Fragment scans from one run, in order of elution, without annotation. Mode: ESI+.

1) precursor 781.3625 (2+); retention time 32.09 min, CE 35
{(291.904 11.84), (554.674 7.41), (562.216 4.49), (635.697 11.69), (657.128 11.63), (698.419 6.24), (700.215 21.26), (723.017 19.26), (724.005 6.41), (725.660 3.94), (727.370 15.73), (744.480 4.55), (746.241 5.44), (751.838 8.12), (752.811 6.15), (764.131 16.39), (769.475 5.01), (796.580 5.28), (852.374 6.41), (905.391 86.57), (906.424 4.33), (915.931 8.75), (922.492 5.41), (932.333 8.29), (1108.439 100.00), (1109.526 8.61), (1270.375 71.39), (1271.411 5.91)}

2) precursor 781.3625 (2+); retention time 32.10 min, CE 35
{(292.056 9.64), (453.944 7.10), (554.928 7.40), (627.304 5.29), (636.233 5.74), (657.228 6.94), (658.315 7.81), (700.559 9.42), (701.825 5.70), (714.279 5.21), (722.935 13.64), (723.593 9.07), (727.869 6.93), (737.226 7.57), (738.180 9.41), (759.730 12.04), (763.903 12.36), (769.194 14.42), (862.572 7.01), (887.578 6.79), (905.402 40.45), (906.553 46.26), (907.596 6.42), (1108.393 48.32), (1109.466 83.74), (1270.372 18.73), (1271.491 100.00), (1272.134 5.29)}

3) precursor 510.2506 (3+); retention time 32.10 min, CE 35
{(166.009 3.76), (380.446 6.41), (431.992 3.35), (440.105 6.34), (448.982 3.96), (483.206 5.67), (485.414 28.88), (498.626 21.34), (534.155 4.10), (542.404 13.18), (622.266 3.76), (623.967 3.16), (633.056 5.15), (659.742 3.12), (664.777 3.51), (673.553 100.00), (682.531 57.52), (752.299 3.80)}

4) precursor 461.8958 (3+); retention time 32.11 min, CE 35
{(150.000 4.07), (297.211 8.97), (313.380 3.42), (327.170 4.31), (363.312 6.95), (384.245 3.42), (397.100 14.69), (402.959 21.91), (406.333 14.39), (412.394 8.86), (419.347 10.42), (444.467 7.15), (445.755 3.51), (446.535 6.15), (449.928 4.11), (452.484 5.18), (483.505 21.70), (486.947 3.18), (501.056 23.16), (530.463 3.08), (535.544 48.19), (544.522 47.51), (604.010 12.07), (609.123 95.26), (617.956 100.00), (618.611 55.62), (627.072 6.81), (731.301 4.89)}

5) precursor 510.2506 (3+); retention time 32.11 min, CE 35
{(166.004 4.81), (269.095 3.36), (380.474 10.55), (449.280 8.58), (483.161 5.80), (485.509 51.71), (493.041 4.93), (498.246 10.81), (498.877 21.00), (534.081 3.80), (542.310 16.42), (543.296 3.80), (613.418 7.06), (619.723 3.90), (621.883 3.93), (622.748 3.01), (624.505 5.74), (659.635 5.58), (660.480 3.82), (673.456 96.19), (674.102 64.79), (682.681 100.00), (683.525 6.17), (690.288 5.64), (752.508 4.05)}

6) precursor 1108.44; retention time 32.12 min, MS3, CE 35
{(299.800 31.62), (474.206 17.10), (511.148 15.75), (681.674 29.79), (752.517 25.81), (770.310 91.94), (788.508 100.00), (869.311 20.00), (887.445 35.03), (905.408 10.62)}

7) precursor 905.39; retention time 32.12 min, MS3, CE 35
{(245.635 17.13), (428.314 18.05), (529.453 21.89), (588.635 24.73), (598.331 7.75), (644.995 13.07), (663.398 17.02), (671.062 17.02), (681.156 17.30), (716.915 31.37), (717.593 9.09), (734.217 5.12), (735.220 5.69), (752.366 46.88), (770.222 40.06), (788.433 100.00), (842.266 4.69), (851.580 30.44), (869.461 34.20), (887.400 3.67)}

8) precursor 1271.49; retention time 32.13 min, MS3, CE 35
{(508.770 100.00)}

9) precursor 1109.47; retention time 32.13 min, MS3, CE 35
{(416.169 59.81), (577.271 29.81), (788.629 100.00), (789.625 34.50), (840.398 47.88), (905.475 57.81), (1090.497 72.51)}

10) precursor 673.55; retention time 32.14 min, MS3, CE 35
{(235.291 3.70), (334.396 4.10), (363.344 4.79), (471.499 7.96), (490.478 3.88), (504.250 10.41), (505.698 6.56), (513.146 4.74), (539.268 12.15), (547.753 4.82), (554.288 6.07), (559.443 7.42), (562.588 47.97), (568.578 67.43), (576.607 28.56), (582.768 20.43), (602.416 8.90), (608.540 9.45), (609.454 8.77), (616.941 12.96), (625.550 7.73), (642.968 4.29), (651.277 7.28), (651.966 7.93), (656.008 9.17), (659.471 100.00), (664.390 30.79), (665.029 18.64)}

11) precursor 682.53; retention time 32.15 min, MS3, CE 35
{(235.372 7.67), (266.118 8.06), (278.435 12.92), (325.840 5.04), (395.452 4.36), (397.366 5.69), (477.009 7.57), (513.295 18.54), (548.201 13.07), (556.482 24.06), (563.660 13.12), (577.264 100.00), (578.223 8.79), (616.887 18.02), (626.001 10.83), (626.978 27.91), (631.572 5.91), (633.925 6.35), (634.581 9.06), (638.757 16.08), (646.709 15.82), (651.143 23.33), (656.359 5.55), (665.425 30.08), (668.671 42.16), (673.320 65.92), (674.037 99.56), (678.477 5.15)}

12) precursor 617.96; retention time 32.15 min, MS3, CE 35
{(234.849 3.52), (500.949 16.58), (555.968 5.61), (582.255 10.50), (587.086 8.83), (591.666 3.53), (595.850 3.61), (600.455 11.27), (601.077 3.54), (604.263 38.21), (609.135 100.00)}

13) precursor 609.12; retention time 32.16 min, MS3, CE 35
{(235.171 9.48), (287.365 8.64), (399.253 4.15), (417.197 3.17), (419.479 17.22), (481.820 11.27), (486.900 11.83), (487.500 4.51), (501.138 11.00), (527.506 15.22), (535.311 31.88), (535.988 19.19), (543.754 4.70), (544.838 14.28), (552.908 20.37), (586.356 21.53), (587.382 42.94), (591.081 5.48), (591.818 12.02), (595.059 100.00), (599.986 45.56)}

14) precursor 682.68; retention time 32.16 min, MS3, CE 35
{(187.528 4.00), (208.218 7.48), (314.304 19.81), (364.250 11.75), (432.423 11.55), (496.257 8.45), (513.824 9.16), (522.849 13.33), (577.299 15.30), (577.979 19.67), (609.433 23.08), (628.694 11.10), (633.472 24.74), (634.385 9.70), (638.958 4.66), (659.798 3.77), (660.719 33.86), (668.907 24.28), (669.676 8.39), (673.820 100.00), (674.720 16.59)}

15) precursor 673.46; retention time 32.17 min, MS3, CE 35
{(471.354 15.67), (472.007 11.76), (476.139 7.45), (490.403 6.74), (512.911 9.93), (519.865 12.27), (530.954 8.12), (534.213 12.65), (535.529 6.01), (540.629 8.53), (559.351 7.23), (560.801 13.05), (562.952 7.05), (568.359 51.95), (569.123 17.59), (573.406 7.18), (576.511 42.48), (582.409 13.99), (602.620 6.42), (610.031 6.79), (616.225 12.34), (618.354 9.16), (624.892 10.31), (628.820 7.54), (651.038 62.06), (655.783 8.15), (659.568 100.00), (665.169 16.75)}

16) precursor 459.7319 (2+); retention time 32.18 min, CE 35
{(417.914 28.12), (432.798 26.44), (433.462 9.49), (441.748 28.39), (442.421 4.30), (450.904 100.00)}

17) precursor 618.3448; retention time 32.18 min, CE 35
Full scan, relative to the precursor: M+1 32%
{(311.111 6.84), (329.315 13.34), (370.289 5.70), (383.269 4.16), (391.225 4.92), (396.286 4.45), (400.210 20.00), (405.990 6.63), (414.341 11.22), (424.195 54.69), (442.151 77.29), (467.453 3.07), (469.274 3.17), (485.357 11.03), (495.259 77.00), (496.332 21.08), (509.844 4.00), (513.202 98.49), (536.839 3.68), (564.447 3.81), (582.131 11.57), (583.584 4.65), (585.230 5.67), (595.500 4.87), (600.297 100.00), (601.211 14.23), (605.420 6.14), (609.522 3.10)}

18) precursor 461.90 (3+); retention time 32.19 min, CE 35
{(149.996 3.40), (297.167 4.10), (313.316 5.75), (396.942 4.68), (403.163 10.96), (406.475 12.10), (419.131 10.50), (434.979 3.05), (443.565 4.35), (444.347 6.52), (452.354 6.49), (483.305 15.08), (483.932 4.59), (500.802 12.76), (535.477 26.73), (544.539 25.56), (603.929 7.35), (604.698 3.03), (609.094 48.34), (610.050 5.35), (618.099 100.00), (619.074 6.43), (627.616 3.01), (653.356 3.22)}

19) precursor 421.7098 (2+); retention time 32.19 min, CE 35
{(368.317 4.61), (379.743 7.29), (394.971 8.58), (403.754 15.78), (412.852 100.00)}

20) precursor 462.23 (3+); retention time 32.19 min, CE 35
{(297.207 8.04), (313.246 6.13), (327.149 3.79), (385.288 3.54), (397.213 10.11), (403.158 6.73), (406.750 9.93), (412.607 6.62), (419.191 3.77), (435.788 3.11), (444.381 6.02), (445.176 5.09), (483.963 8.75), (500.787 12.37), (501.475 10.18), (535.510 26.90), (536.384 6.65), (544.627 33.89), (545.475 8.71), (596.902 3.98), (600.653 6.16), (609.119 68.46), (609.987 15.38), (617.941 100.00), (618.780 64.16), (627.213 4.43), (731.492 3.14)}

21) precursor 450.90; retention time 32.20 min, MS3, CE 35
{(263.008 3.79), (378.742 8.59), (417.926 81.84), (423.869 4.57), (432.784 100.00), (433.439 22.18), (441.739 21.53)}

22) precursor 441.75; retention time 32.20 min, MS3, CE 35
{(417.837 75.00), (424.000 8.31), (432.897 100.00)}

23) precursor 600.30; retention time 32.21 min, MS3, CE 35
{(267.314 8.27), (268.308 3.05), (299.205 8.81), (311.064 7.12), (312.027 6.45), (329.271 8.13), (355.113 9.30), (373.390 11.78), (396.366 12.19), (406.204 13.53), (414.154 11.67), (424.285 79.83), (442.222 43.48), (495.286 83.01), (496.400 5.93), (497.758 6.98), (521.384 8.50), (556.226 5.83), (567.125 5.41), (582.528 100.00), (583.363 76.51)}

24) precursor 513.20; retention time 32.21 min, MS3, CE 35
{(216.172 4.61), (228.192 3.87), (311.145 10.69), (329.291 7.03), (381.209 9.12), (400.567 7.89), (478.294 12.61), (495.244 100.00), (495.951 6.16)}

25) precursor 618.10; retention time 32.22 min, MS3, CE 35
{(235.113 4.69), (265.220 5.08), (282.008 4.97), (482.136 3.42), (493.025 6.02), (500.880 7.56), (536.002 4.16), (549.656 13.07), (561.587 5.78), (586.917 6.90), (595.174 8.59), (599.334 3.76), (600.289 11.47), (604.188 49.76), (608.959 100.00), (609.599 69.68)}

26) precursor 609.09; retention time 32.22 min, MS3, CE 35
{(302.170 17.52), (319.876 17.50), (401.263 27.66), (453.222 9.09), (482.985 32.06), (501.135 65.67), (535.544 76.32), (544.184 32.74), (554.168 6.03), (564.380 28.12), (586.261 92.09), (586.864 23.55), (594.750 8.89), (595.367 100.00), (599.965 14.71)}

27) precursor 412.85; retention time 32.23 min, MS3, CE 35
{(234.949 5.23), (340.757 11.05), (345.263 4.20), (354.491 6.37), (368.413 22.01), (376.830 4.52), (379.800 45.65), (385.833 10.49), (394.788 35.23), (403.938 100.00), (404.854 5.79)}

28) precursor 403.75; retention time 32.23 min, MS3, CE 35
{(354.994 19.48), (376.327 9.57), (379.864 35.42), (386.213 32.25), (389.782 71.53), (395.095 100.00)}

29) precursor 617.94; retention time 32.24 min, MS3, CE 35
{(235.184 10.13), (303.315 3.75), (367.043 3.35), (500.738 15.27), (501.678 7.08), (535.959 20.64), (547.496 8.33), (549.484 11.52), (556.871 5.97), (562.074 5.35), (570.094 6.16), (582.679 3.40), (587.437 3.36), (591.478 13.98), (595.216 18.75), (600.317 13.11), (601.066 4.30), (602.888 7.90), (603.935 68.41), (604.627 23.40), (608.945 100.00), (609.548 39.01), (610.233 3.93)}

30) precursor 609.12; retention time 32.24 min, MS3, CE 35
{(234.935 29.66), (265.239 38.60), (268.173 5.30), (330.024 4.20), (401.373 5.76), (444.365 6.77), (478.715 18.37), (482.251 6.38), (487.109 41.65), (501.118 100.00), (502.059 21.57), (543.825 17.10), (544.692 4.94), (546.827 11.94), (552.705 4.68), (553.556 10.20), (560.398 16.78), (564.015 13.96), (565.394 17.77), (573.952 19.03), (578.027 7.50), (578.947 10.77), (586.712 58.15), (592.204 8.77), (595.206 63.18), (599.684 18.71), (600.528 47.19), (601.211 5.29)}

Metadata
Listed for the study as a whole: food metagenome, blank sample
Acquired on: LTQ-FT (Thermo Fisher Scientific)
Sample: organism: food metagenome; food: Lactic acid bacteria beverages
Project: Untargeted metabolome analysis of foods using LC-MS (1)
